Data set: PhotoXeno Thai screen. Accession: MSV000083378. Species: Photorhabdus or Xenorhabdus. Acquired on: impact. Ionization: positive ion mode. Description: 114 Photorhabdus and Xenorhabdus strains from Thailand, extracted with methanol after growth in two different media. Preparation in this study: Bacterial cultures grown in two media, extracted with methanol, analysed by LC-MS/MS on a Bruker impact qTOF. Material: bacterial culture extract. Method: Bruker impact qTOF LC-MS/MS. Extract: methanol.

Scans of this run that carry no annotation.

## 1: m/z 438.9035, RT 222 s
strong, > 40 %:
133.0590	134.0270	143.1178	199.1447	227.1388	291.1317	361.1099	392.2152	421.7610	424.2654	432.9014	434.8904	437.2014	437.2357

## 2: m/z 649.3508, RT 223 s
strong, > 40 %:
640.8387	641.3386
medium, 10–40 %:
133.0608	227.1383	298.1760	618.8431	619.3441	641.8389	642.3392	649.3535
weak, ≤ 10 %:
574.8137	610.3328	619.8455	632.3268

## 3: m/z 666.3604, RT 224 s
strong, > 40 %:
657.8489	658.3509
medium, 10–40 %:
227.1392	298.1768	635.8542	636.3563	658.8520	666.3621
weak, ≤ 10 %:
199.1441	200.1025	544.7844	636.8585	649.3400	659.3525

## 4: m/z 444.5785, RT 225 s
strong, > 40 %:
133.0603	227.1389	396.8826	432.8997	433.2343	438.9034	439.2368
medium, 10–40 %:
100.0743	132.0645	135.0906	199.1438	200.1033	397.2164	402.2234

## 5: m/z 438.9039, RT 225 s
strong, > 40 %:
156.1012	227.1367	245.1510	301.1245	361.1122	414.7522	421.7620	422.2627	427.2297	435.2307
medium, 10–40 %:
104.0519	320.2060	396.8788	432.9002

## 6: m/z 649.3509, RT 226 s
strong, > 40 %:
640.8394	641.3379
medium, 10–40 %:
227.1386	298.1768	618.8450	619.3412	641.8365	642.3367	649.3521
weak, ≤ 10 %:
133.0601	575.3082	619.8417	632.3295	632.8272

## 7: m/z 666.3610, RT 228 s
strong, > 40 %:
657.8495	658.3507
medium, 10–40 %:
227.1390	298.1759	635.8544	636.3561	658.8527	666.3625
weak, ≤ 10 %:
133.0602	199.1441	426.2347	636.8572	649.3358	659.3533

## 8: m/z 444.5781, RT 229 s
strong, > 40 %:
100.0744	133.0598	199.1441	227.1389	396.8824	432.8986	433.2327	438.9026
medium, 10–40 %:
135.0912	200.1030	298.1761	364.1962	397.2164	439.2371

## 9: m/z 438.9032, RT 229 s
strong, > 40 %:
100.0743	133.0611	199.1441	227.1403	267.1304	268.1348	421.7661	435.2320
medium, 10–40 %:
364.1989	391.8785	424.2679	434.8880	435.9012	438.9080

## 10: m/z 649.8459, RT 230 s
strong, > 40 %:
640.8392	641.3381	641.8362
medium, 10–40 %:
133.0602	227.1392	298.1761	618.8447	619.3419	619.8395	642.3370	649.8488
weak, ≤ 10 %:
199.1437	200.1032	632.3259

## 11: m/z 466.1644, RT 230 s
strong, > 40 %:
279.0799
medium, 10–40 %:
128.0702	132.0653	170.0813	188.0918	280.0835	466.1633
weak, ≤ 10 %:
110.0592	111.0429	134.0273	146.0582	146.0799	233.0735	313.0723

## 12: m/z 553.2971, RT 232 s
strong, > 40 %:
126.0546	129.1006	133.0600	171.1153	173.0923	183.1483	211.1442	227.1384	245.1121	252.1800	310.1368	342.1619	385.1675	403.1717

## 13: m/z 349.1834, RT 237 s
strong, > 40 %:
128.1063
medium, 10–40 %:
132.1013	156.1014	174.1122	349.1837
weak, ≤ 10 %:
120.0801	129.1070	133.1052	160.0278

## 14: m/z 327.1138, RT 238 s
strong, > 40 %:
104.0513	107.0482	110.0686	120.0793	128.0695	129.1027	130.0629	136.0768	147.1112	152.9464	164.0937	170.0817	234.1425
medium, 10–40 %:
264.1245

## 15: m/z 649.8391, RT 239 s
strong, > 40 %:
641.3318	641.8329
medium, 10–40 %:
227.1392	298.1759	619.3351	619.8377	642.3335	649.8450
weak, ≤ 10 %:
133.0599	528.2664	575.3052	620.3375	640.8392	642.8329

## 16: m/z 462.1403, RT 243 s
strong, > 40 %:
132.0648
medium, 10–40 %:
177.1025	193.0495
weak, ≤ 10 %:
104.0512	107.0486	116.0700	128.1053	129.1021	133.0663	139.0382	156.1015	243.1348	248.1385	403.2336

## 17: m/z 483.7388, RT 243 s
strong, > 40 %:
136.0741	245.1141
medium, 10–40 %:
98.0596	110.0700	120.0810	126.0536	128.1070	132.0649	169.1334	183.1496	211.1447	261.1233	297.1331	352.1562

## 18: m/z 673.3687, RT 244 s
strong, > 40 %:
664.8572	665.3583
medium, 10–40 %:
241.1550	642.8619	643.3643	665.8601	673.3698
weak, ≤ 10 %:
133.0596	227.1388	298.1766	312.1912	656.3444	656.8474	666.3614

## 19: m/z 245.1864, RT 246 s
strong, > 40 %:
107.0487	120.0800	132.0793	132.1001	148.0743
medium, 10–40 %:
95.0583	98.0596	103.0529	105.0687	115.0529	118.0643	130.0070	130.0644	154.0738

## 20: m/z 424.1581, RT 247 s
strong, > 40 %:
128.1064	134.0262	136.0422	156.1013	264.1234
medium, 10–40 %:
116.0693	120.0793	341.1491	389.1708
weak, ≤ 10 %:
129.1076	162.0910	263.1385	390.1735	407.1808

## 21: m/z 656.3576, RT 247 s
strong, > 40 %:
647.8474	648.3473
medium, 10–40 %:
241.1547	625.8539	626.3513	648.8480	656.3610
weak, ≤ 10 %:
133.0602	227.1388	298.1765	626.8539	639.3354	639.8339	649.3464

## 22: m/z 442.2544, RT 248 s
strong, > 40 %:
116.0158	120.0801	128.1060	129.1016	169.1326	201.1230	202.0684	226.1540	244.1656	305.0949	323.1076	333.2192
medium, 10–40 %:
146.0272	357.1793

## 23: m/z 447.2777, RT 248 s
strong, > 40 %:
129.1017	169.1330	201.1233	226.1543	244.1650
medium, 10–40 %:
116.0156	135.0910	147.1117	156.1012	197.1288	305.0963	333.2226	333.7220	371.1756

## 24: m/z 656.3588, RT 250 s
strong, > 40 %:
647.8478	648.3471
medium, 10–40 %:
241.1546	625.8525	626.3521	648.8474	656.3589
weak, ≤ 10 %:
133.0598	227.1395	298.1758	312.1928	581.8213	639.3362	649.3477

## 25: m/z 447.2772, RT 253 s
strong, > 40 %:
365.2320	371.1765	379.2463	445.2592
medium, 10–40 %:
104.0505	120.0813	132.0648	201.1233	263.0944	286.2050	333.2196	379.7468	385.2267	427.2440

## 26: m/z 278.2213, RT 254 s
strong, > 40 %:
114.0905
medium, 10–40 %:
120.0798	142.0866	192.0927	230.1979
weak, ≤ 10 %:
100.0746	103.0536	115.0936	131.0484	185.1649	191.0853	193.1327	213.1638	220.0876

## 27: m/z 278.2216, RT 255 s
strong, > 40 %:
114.0905	142.0859	230.1981
medium, 10–40 %:
100.0741	120.0798	131.1280	185.1649	192.0940	193.1334	213.1641	220.0876	231.2005
weak, ≤ 10 %:
136.0757	197.1277

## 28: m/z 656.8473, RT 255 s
strong, > 40 %:
648.3406	648.8416
medium, 10–40 %:
133.0594	227.1404	241.1553	312.1921	626.3449	626.8470	647.8473	649.3425	656.8540
weak, ≤ 10 %:
298.1746	582.3126	649.8436

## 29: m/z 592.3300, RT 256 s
strong, > 40 %:
583.8179	584.3198
medium, 10–40 %:
561.8215	584.8209	592.3309
weak, ≤ 10 %:
133.0599	227.1384	241.1528	312.1917	517.7913	562.3274	575.3049	575.8072	585.3188

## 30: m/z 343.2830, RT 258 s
strong, > 40 %:
116.0149	116.0690	120.0798	130.0637	134.9549	159.0927	181.0986	188.0704
medium, 10–40 %:
110.0697	126.1035	128.0682	129.0696	129.1023	141.0681

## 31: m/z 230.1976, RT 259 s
strong, > 40 %:
100.0381	101.0220	103.0544	105.0695	110.0704	116.9680	125.0694	181.0981
medium, 10–40 %:
98.9732	100.9298	112.0845	119.0690	159.0961	187.0874

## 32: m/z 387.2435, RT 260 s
strong, > 40 %:
387.2430
medium, 10–40 %:
286.2060	286.7069
weak, ≤ 10 %:
112.0857	115.0857	126.1012	175.0866	204.0655	221.0921	230.1654	263.2029	287.2081	370.2168	378.7292

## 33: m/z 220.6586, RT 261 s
strong, > 40 %:
107.0476	131.0481
medium, 10–40 %:
103.0523	120.0799	134.9545	148.0746
weak, ≤ 10 %:
105.0676	106.0634	115.0509	126.1000	130.0650	132.0503	202.1221	219.1504

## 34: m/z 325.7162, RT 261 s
strong, > 40 %:
129.1014	226.1545	269.1730
medium, 10–40 %:
98.0588	104.0517	116.0696	146.0625	150.0577	169.1337	197.1281	227.1581	244.1660
weak, ≤ 10 %:
120.0793	130.1048

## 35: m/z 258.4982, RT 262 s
strong, > 40 %:
158.0603	175.0868	243.1625
medium, 10–40 %:
112.0856	115.0856	126.1019	130.0644	132.0444	146.0601	188.1510	204.0649	221.0924	221.1600	240.1023

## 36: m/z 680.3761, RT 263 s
strong, > 40 %:
671.8651	672.3660
medium, 10–40 %:
326.2078	372.2371	649.8705	672.8676	680.3779
weak, ≤ 10 %:
241.1552	245.1132	312.1943	372.7394	456.2108	650.3653	673.8745

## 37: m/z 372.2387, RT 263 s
strong, > 40 %:
372.2375
medium, 10–40 %:
279.1979
weak, ≤ 10 %:
112.0857	126.1017	159.0916	188.0704	205.0973	230.1645	239.1868	256.1983	256.2117	279.6991	342.7138	363.7253

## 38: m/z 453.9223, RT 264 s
strong, > 40 %:
132.0648	372.2383	451.2159
medium, 10–40 %:
111.0442	133.0844	213.1610	292.1523	316.0700	372.7400	391.2081	401.2199	448.2470	448.7789	452.2159

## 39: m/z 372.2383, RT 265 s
strong, > 40 %:
372.2375
medium, 10–40 %:
279.1978
weak, ≤ 10 %:
112.0857	126.1017	159.0916	188.0704	205.0966	230.1653	239.1863	256.1952	279.6991	280.2007	342.7141	363.7238

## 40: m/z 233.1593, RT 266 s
strong, > 40 %:
112.0861	120.0802	162.1237	173.0429	220.1437
medium, 10–40 %:
103.0520	110.0592	120.0424	126.1018	127.0856	128.0703	145.0957	188.1193	194.1651

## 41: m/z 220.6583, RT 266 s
strong, > 40 %:
107.0477	108.0661	117.0686	120.0783	134.9554	135.0889	144.0774	148.0750	177.1395
medium, 10–40 %:
109.0745	118.0639	130.0657	132.0810	178.0874

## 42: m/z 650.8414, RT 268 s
strong, > 40 %:
642.3300	642.8308
medium, 10–40 %:
227.1385	298.1743	620.3355	643.3335	650.8433
weak, ≤ 10 %:
133.0615	372.2363	372.7386	620.8361	621.3350	634.3210	643.8315

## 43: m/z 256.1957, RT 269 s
strong, > 40 %:
112.0862	115.0851	126.1019	130.0639	132.0436	146.0594	157.0760	158.0598	175.0865	188.1513
medium, 10–40 %:
95.0596	129.1005	159.0913	221.1612

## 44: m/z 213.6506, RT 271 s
strong, > 40 %:
98.0584	138.1262	211.1444
medium, 10–40 %:
114.0902	120.0800	121.0835	154.0726	155.1547	168.1014	183.1494	212.1474
weak, ≤ 10 %:
123.1144	134.0936	197.1273

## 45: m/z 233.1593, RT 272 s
strong, > 40 %:
120.0802	132.1014	231.1702
medium, 10–40 %:
112.0857	115.0852	126.1015	129.1010	159.0914	173.0434	185.1657	187.0846	225.1717	230.0799
weak, ≤ 10 %:
95.0587

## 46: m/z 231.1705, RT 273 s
strong, > 40 %:
97.0744	103.0519	112.0860	115.0542	117.0560	120.0792	125.0701	130.0650	132.0827	159.0931	173.0429
medium, 10–40 %:
98.0589	146.0592	181.0986

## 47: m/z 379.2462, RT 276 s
strong, > 40 %:
379.2456
medium, 10–40 %:
286.2057
weak, ≤ 10 %:
112.0858	126.1017	159.0917	188.0706	205.0972	230.1650	239.1867	256.2130	284.2084	286.7072	287.2085	349.7215

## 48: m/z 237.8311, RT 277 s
strong, > 40 %:
159.0918
medium, 10–40 %:
112.0860	115.0851	126.1019	130.0647	132.0801	146.0592	157.1084	158.0836	188.0706	188.1501	217.0851	225.1707	237.8309

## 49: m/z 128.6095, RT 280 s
strong, > 40 %:
103.0532
medium, 10–40 %:
95.0476	101.9956	104.0484	112.0872	115.0508	116.9094	117.0536	119.0496
weak, ≤ 10 %:
97.0787	102.9948

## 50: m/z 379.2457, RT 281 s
strong, > 40 %:
379.2454
medium, 10–40 %:
286.2057
weak, ≤ 10 %:
112.0859	126.1017	159.0916	188.0706	205.0972	230.1647	239.1865	256.2130	284.2083	286.7070	287.2085	349.7214

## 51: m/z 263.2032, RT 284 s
strong, > 40 %:
131.0483
medium, 10–40 %:
103.0525	120.0804	130.0644
weak, ≤ 10 %:
115.0857	126.1025	132.0514	146.0600	151.0378	166.0849	188.0713	196.0752	239.1881	249.1604

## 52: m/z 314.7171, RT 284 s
strong, > 40 %:
114.0902	142.0855	213.1597
medium, 10–40 %:
185.1647	188.1756	301.2599
weak, ≤ 10 %:
115.0936	143.0889	150.1289	171.1493	196.1331	214.1629	220.1678	227.1754

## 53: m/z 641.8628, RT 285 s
strong, > 40 %:
633.3518	633.8514
medium, 10–40 %:
133.0599	227.1389	298.1754	379.2457	379.7502	611.3578	611.8596	634.3517	634.8588	641.8645
weak, ≤ 10 %:
199.1442	612.3617

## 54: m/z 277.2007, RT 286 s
strong, > 40 %:
112.0858	115.0853	120.0802	126.1026	130.0640	132.0648	159.0924	188.0706	192.0929	220.0883
medium, 10–40 %:
132.0806	221.1591	237.8309	263.2035

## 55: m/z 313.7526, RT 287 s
strong, > 40 %:
114.0903	142.0856	213.1597
medium, 10–40 %:
185.1647	188.1757	301.2599	313.7521
weak, ≤ 10 %:
115.0934	143.0891	150.1290	171.1491	196.1333	214.1629	220.1677

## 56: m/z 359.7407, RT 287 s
strong, > 40 %:
359.7404
medium, 10–40 %:
286.2060
weak, ≤ 10 %:
112.0860	115.0861	120.0798	126.1021	166.0862	230.1651	239.1870	253.1664	256.2130	284.2081	286.7066	351.2278

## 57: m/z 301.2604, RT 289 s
strong, > 40 %:
105.0684	189.0544	217.0492
medium, 10–40 %:
129.0690	133.0641	215.1178
weak, ≤ 10 %:
107.0481	112.0841	115.0521	117.0677	118.0660	130.0686	188.0699	190.0577

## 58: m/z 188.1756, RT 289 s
strong, > 40 %:
97.9666	115.0533	117.0686	118.0647	128.0613	129.0685	130.0629	142.0641	143.0730	144.0789	155.0614
medium, 10–40 %:
105.0700	116.9722	127.0545

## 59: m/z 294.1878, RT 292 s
strong, > 40 %:
159.0918	188.0707	253.1659	270.1929
medium, 10–40 %:
112.0859	115.0855	130.0645	146.0595	185.1032	205.0975	225.1711	254.1683	271.1845	288.2029

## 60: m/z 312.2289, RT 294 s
strong, > 40 %:
114.0903	142.0860
medium, 10–40 %:
110.0698	120.0797	134.0267	156.0761	185.1647
weak, ≤ 10 %:
115.0925	117.0690	128.0685	130.0645	171.1493	188.1752	213.1591
